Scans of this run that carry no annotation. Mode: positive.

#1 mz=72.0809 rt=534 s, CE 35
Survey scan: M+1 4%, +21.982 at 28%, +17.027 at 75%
52.3880 5
61.8713 5
64.7435 5
69.4099 4
70.0452 4
70.1793 5
72.0812 100

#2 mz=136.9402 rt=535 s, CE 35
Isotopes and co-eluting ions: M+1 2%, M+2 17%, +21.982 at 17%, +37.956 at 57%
74.0526 35
79.0455 34
81.0702 100
95.0857 56

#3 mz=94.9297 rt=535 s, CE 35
53.9977 48
66.0151 46
94.9298 100

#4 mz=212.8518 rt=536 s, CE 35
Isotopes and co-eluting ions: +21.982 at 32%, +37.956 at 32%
66.4443 67
96.2947 60
99.3435 63
112.1122 66
114.8934 54
163.2324 63
212.8524 100

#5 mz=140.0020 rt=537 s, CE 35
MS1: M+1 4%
61.4242 27
65.9625 31
69.0337 100
75.7348 27
76.1953 25
86.2632 25
98.1956 28
110.0977 25

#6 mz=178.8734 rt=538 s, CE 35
51.2448 31
53.2695 40
55.3948 30
57.8510 36
65.5993 34
88.0217 100
178.8739 71

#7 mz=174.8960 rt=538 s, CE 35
70.0655 100
100.0761 17
122.8896 14

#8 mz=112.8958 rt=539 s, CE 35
66.9402 45
70.0652 68
84.0812 47
112.8961 100

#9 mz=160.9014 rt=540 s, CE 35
55.3384 31
93.5440 32
113.5724 30
114.6331 41
121.1155 35
160.9019 100

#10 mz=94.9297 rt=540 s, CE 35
52.9003 83
94.9300 100

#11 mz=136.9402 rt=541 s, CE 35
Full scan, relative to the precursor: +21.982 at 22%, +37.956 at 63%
64.0867 32
67.0545 31
76.9334 26
81.0701 100
92.8822 29
95.0858 34
104.0028 26
119.0357 35

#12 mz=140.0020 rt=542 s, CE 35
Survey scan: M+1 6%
51.4232 42
69.0338 100
85.6917 45
87.0769 38
98.1636 42
101.2881 57
111.8304 50

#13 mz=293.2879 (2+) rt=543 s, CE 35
57.0702 30
58.0736 7
59.0495 100
60.0527 24
71.0859 34
72.0891 14
85.1016 34
86.1049 13
117.0913 13
135.1018 10
149.0239 39
160.9019 14
176.8755 16
563.8903 7

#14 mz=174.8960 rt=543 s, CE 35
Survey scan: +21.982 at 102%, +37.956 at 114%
60.0559 28
70.0655 100
87.8779 15
100.0760 20

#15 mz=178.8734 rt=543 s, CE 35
57.9392 44
88.0219 100
95.9444 48
98.8836 48
156.1118 49
178.8732 73

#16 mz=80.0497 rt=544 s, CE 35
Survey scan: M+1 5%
53.0389 12
80.0499 100

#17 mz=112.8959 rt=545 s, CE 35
62.9669 30
70.0654 38
109.0535 33
111.0625 34
112.8960 100

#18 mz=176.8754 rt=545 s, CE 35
51.7799 9
62.5323 9
67.1135 9
70.7421 10
86.6269 9
93.9332 8
99.6266 9
164.5400 9
173.5464 37
174.7489 11
176.8759 100

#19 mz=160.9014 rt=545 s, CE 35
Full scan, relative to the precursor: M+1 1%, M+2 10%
63.9196 30
65.9925 28
140.1064 32
160.9016 100

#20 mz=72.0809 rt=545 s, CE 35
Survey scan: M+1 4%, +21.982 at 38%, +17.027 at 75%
50.1197 5
55.4925 5
65.8387 8
72.0811 100

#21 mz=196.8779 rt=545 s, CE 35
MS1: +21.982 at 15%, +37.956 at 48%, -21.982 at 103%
72.0798 83
108.9811 73
162.1626 75
196.8786 100

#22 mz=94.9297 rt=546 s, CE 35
53.0186 48
64.9906 47
65.9839 47
82.8748 46
94.9299 100

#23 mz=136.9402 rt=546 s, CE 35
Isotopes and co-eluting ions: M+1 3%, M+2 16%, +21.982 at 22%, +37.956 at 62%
81.0704 100
83.1158 21

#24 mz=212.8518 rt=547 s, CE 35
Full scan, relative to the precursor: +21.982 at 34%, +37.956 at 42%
81.9481 62
92.9852 49
94.9299 59
109.0243 46
112.1122 75
114.8931 56
185.2086 53
189.9740 50
199.0068 53
212.8521 100

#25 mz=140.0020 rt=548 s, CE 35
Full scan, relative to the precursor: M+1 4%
51.4775 39
51.9150 45
69.0340 100
75.5614 43
76.5600 43
78.7719 37
89.2791 41
90.5514 42

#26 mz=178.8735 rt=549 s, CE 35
72.0733 65
74.0839 68
84.0595 74
88.0219 64
178.8740 100

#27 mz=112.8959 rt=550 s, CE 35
52.0647 42
54.6326 34
72.4739 38
86.4374 43
110.2343 40
112.8961 100

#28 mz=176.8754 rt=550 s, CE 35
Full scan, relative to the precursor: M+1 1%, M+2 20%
53.4484 8
54.6475 8
61.0656 9
61.4889 9
85.7113 9
95.7002 9
111.0793 12
169.5438 9
176.8759 100

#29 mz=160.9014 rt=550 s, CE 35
50.6433 24
81.9358 23
83.4750 27
94.0085 25
125.7575 24
147.3493 24
160.9017 100

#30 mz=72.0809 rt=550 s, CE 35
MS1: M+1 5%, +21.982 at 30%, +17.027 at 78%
51.6972 6
68.9135 6
72.0812 100

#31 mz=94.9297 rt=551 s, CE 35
69.9440 66
82.0514 75
94.9298 100

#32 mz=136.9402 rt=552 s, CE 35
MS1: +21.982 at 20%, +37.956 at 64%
52.0623 29
69.9816 31
81.0701 100
83.9935 26
83.9963 29

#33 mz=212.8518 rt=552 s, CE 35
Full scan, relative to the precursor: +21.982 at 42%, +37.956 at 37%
83.7000 36
95.0502 31
109.4926 28
112.1124 41
114.3173 35
132.5983 30
147.5759 30
176.3974 33
212.8526 100

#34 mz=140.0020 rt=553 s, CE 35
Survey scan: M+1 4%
55.9751 29
69.0338 100
76.0528 34

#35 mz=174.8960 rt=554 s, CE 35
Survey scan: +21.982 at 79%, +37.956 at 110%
59.0496 30
60.0559 31
63.0223 27
70.0654 100
91.0786 27
99.0857 30
116.9462 31
160.1708 32

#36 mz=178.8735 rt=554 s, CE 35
53.0766 35
61.9471 35
88.0217 62
178.8738 100

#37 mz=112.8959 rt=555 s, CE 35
56.0498 34
60.9979 29
112.8960 100

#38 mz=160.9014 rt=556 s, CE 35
50.9508 38
57.9377 38
58.0566 33
67.0698 37
100.0119 42
136.0664 37
160.9016 100

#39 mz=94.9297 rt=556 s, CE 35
51.9722 67
71.0907 54
71.9274 59
94.9299 100

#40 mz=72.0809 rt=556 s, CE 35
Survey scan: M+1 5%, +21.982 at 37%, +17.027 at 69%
51.1038 7
52.0415 6
63.0046 6
72.0812 100

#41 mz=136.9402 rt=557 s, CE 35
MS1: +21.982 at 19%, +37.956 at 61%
54.0678 31
76.9483 33
81.0701 100
84.0103 39
95.0858 47
95.9363 31
97.8947 31
102.9370 32
119.0355 59

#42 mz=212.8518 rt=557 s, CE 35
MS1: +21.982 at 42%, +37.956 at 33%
51.0655 71
68.8852 56
93.0159 52
114.8936 66
116.9383 52
212.8523 100

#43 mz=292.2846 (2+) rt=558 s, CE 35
57.0702 37
59.0495 100
71.0859 49
85.1016 50
117.0915 20
135.1021 16
275.2608 5

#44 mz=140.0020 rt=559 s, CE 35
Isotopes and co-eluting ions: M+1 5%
51.6775 26
68.0646 28
69.0337 100
120.4312 29

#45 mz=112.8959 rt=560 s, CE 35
50.1180 36
52.4965 38
63.2730 37
70.5347 43
72.6926 38
73.3588 33
77.0708 39
84.7952 37
88.7958 32
90.8035 34
93.7491 38
94.4887 37
107.1666 35
112.8959 100

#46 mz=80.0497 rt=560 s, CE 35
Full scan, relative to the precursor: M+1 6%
53.0389 8
80.0499 100

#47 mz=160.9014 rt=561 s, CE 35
50.2692 28
55.3557 27
56.1319 31
59.5284 28
60.3391 36
75.6440 27
122.0381 29
146.2771 28
160.9018 100

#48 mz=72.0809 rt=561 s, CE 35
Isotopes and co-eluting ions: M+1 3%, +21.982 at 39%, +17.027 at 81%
50.1622 8
50.5807 7
51.7064 6
53.0684 7
54.4779 7
57.2344 7
67.0033 7
68.4370 8
72.0812 100

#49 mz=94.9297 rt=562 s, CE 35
51.9737 53
93.1224 57
94.9298 100

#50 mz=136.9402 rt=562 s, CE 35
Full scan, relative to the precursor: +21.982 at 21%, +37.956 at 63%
81.0702 100
95.0860 50
119.0357 54

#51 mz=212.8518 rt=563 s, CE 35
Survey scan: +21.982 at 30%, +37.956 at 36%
57.9445 72
87.0148 77
94.9300 100
112.1126 86
114.8939 88
125.0630 73
212.8526 77

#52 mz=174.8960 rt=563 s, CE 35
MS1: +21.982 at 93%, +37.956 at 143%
59.0494 62
69.0543 64
70.0654 100
106.0828 61
144.8424 58

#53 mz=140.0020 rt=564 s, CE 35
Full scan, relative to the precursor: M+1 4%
52.0695 44
69.0338 100
92.7688 42

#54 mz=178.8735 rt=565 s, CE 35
55.0841 41
72.0444 39
88.0218 77
116.1374 38
148.0344 45
178.8737 100

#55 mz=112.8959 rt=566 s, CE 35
51.5098 55
71.6857 54
72.5605 56
78.3054 53
99.4146 53
112.8962 100

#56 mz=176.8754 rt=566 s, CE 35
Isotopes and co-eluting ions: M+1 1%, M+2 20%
54.5170 9
55.4293 10
63.7507 13
79.2771 10
99.5851 9
104.9809 10
117.9096 11
141.3079 10
176.8760 100

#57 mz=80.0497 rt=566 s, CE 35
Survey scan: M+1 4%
53.0389 8
80.0499 100

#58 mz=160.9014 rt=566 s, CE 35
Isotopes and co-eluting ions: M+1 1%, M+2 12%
55.9107 25
85.9246 21
117.9955 21
129.0138 23
160.9019 100

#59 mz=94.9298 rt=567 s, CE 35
55.1947 59
56.1703 59
57.7991 64
58.3781 69
68.2653 80
74.4142 72
94.9301 100

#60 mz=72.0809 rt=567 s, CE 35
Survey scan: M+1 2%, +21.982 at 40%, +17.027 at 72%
51.2146 7
52.8929 8
63.3750 6
63.4162 7
65.8742 7
66.5540 6
70.0214 7
72.0811 100

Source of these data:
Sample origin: Vibrio cholerae
Acquired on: Thermo Fusion Orbitrap
Study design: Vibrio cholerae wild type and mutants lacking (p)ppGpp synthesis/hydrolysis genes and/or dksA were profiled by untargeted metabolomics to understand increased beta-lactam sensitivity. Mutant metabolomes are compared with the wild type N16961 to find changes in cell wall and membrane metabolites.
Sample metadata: method: hilic pos; strain: N16961 background; material: bacterial cells
Data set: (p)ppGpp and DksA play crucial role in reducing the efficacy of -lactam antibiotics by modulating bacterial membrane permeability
